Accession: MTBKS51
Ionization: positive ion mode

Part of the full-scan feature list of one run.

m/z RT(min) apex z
501.417 17.23 8.7e1 -
511.499 17.23 8.5e1 -
488.406 17.23 8.4e1 -
609.622 17.23 6.3e1 -
702.702 17.23 4.5e1 -
689.525 17.23 4.5e1 -
741.640 17.23 4.5e1 -
549.356 17.23 4.1e1 -
684.210 17.23 3.6e1 -
455.400 17.24 1.1e2 -
466.427 17.24 1.0e2 -
489.410 17.24 1.0e2 -
399.311 17.24 8.9e1 -
380.334 17.24 8.4e1 -
663.660 17.24 5.2e1 -
718.717 17.24 4.3e1 -
719.569 17.24 4.2e1 -
514.525 17.24 4.2e1 -
427.393 17.24 4.1e1 -
523.496 17.25 1.2e2 -
558.489 17.25 9.8e1 -
674.662 17.25 8.4e1 -
525.513 17.25 8.3e1 -
698.621 17.26 1.0e2 -
714.621 17.26 1.0e2 -
533.373 17.26 7.8e1 -
660.509 17.26 7.0e1 -
433.356 17.26 5.2e1 -
579.549 17.27 1.2e2 -
640.575 17.27 1.1e2 -
503.432 17.27 1.1e2 -
526.537 17.27 9.5e1 -
436.385 17.27 7.8e1 -
381.327 17.27 7.1e1 -
728.595 17.27 6.9e1 -
554.453 17.27 6.6e1 -
693.506 17.27 4.8e1 -
651.667 17.27 4.7e1 -
459.355 17.28 1.2e2 -
518.458 17.28 1.2e2 -
616.485 17.28 1.0e2 -
554.565 17.28 1.0e2 -
597.506 17.28 1.0e2 -
544.474 17.28 9.6e1 -
676.662 17.28 9.1e1 -
393.318 17.28 9.1e1 -
512.521 17.28 9.0e1 -
638.661 17.28 8.4e1 -
476.416 17.28 7.9e1 -
619.601 17.28 7.6e1 -
744.586 17.28 7.6e1 -
581.588 17.28 7.1e1 -
625.540 17.28 7.1e1 -
444.338 17.28 4.6e1 -
406.331 17.28 4.1e1 -
331.211 17.28 3.6e1 -
416.310 17.28 3.6e1 -
452.409 17.28 1.2e2 -
613.538 17.28 1.1e2 -
493.446 17.28 1.1e2 -
437.376 17.28 9.9e1 -
717.591 17.28 5.4e1 -
718.554 17.28 5.4e1 -
631.606 17.28 5.2e1 -
680.697 17.28 4.6e1 -
433.349 17.28 4.6e1 -
532.477 17.29 1.2e2 -
495.464 17.29 1.0e2 -
555.450 17.29 9.9e1 -
650.666 17.29 9.5e1 -
489.342 17.29 8.1e1 -
652.674 17.29 7.7e1 -
677.650 17.29 6.0e1 -
549.516 17.30 1.2e2 -
539.523 17.30 9.4e1 -
704.563 17.30 6.4e1 -
716.549 17.30 6.1e1 -
649.650 17.30 6.0e1 -
112.090 17.30 2.9e1 -
616.589 17.31 1.0e2 -
501.407 17.31 9.7e1 -
654.568 17.31 8.2e1 -
746.571 17.31 7.8e1 -
411.357 17.31 7.4e1 -
525.408 17.31 5.1e1 -
719.557 17.31 4.9e1 -
392.297 17.31 4.9e1 -
434.380 17.31 4.6e1 -
584.613 17.31 4.1e1 -
759.599 17.31 3.7e1 -
509.475 17.32 1.1e2 -
569.482 17.32 9.7e1 -
726.640 17.32 8.2e1 -
661.631 17.32 7.5e1 -
740.662 17.32 7.2e1 -
420.337 17.32 6.9e1 -
460.366 17.32 5.6e1 -
402.302 17.32 5.1e1 -
229.142 17.32 3.7e1 -
475.401 17.33 1.1e2 -
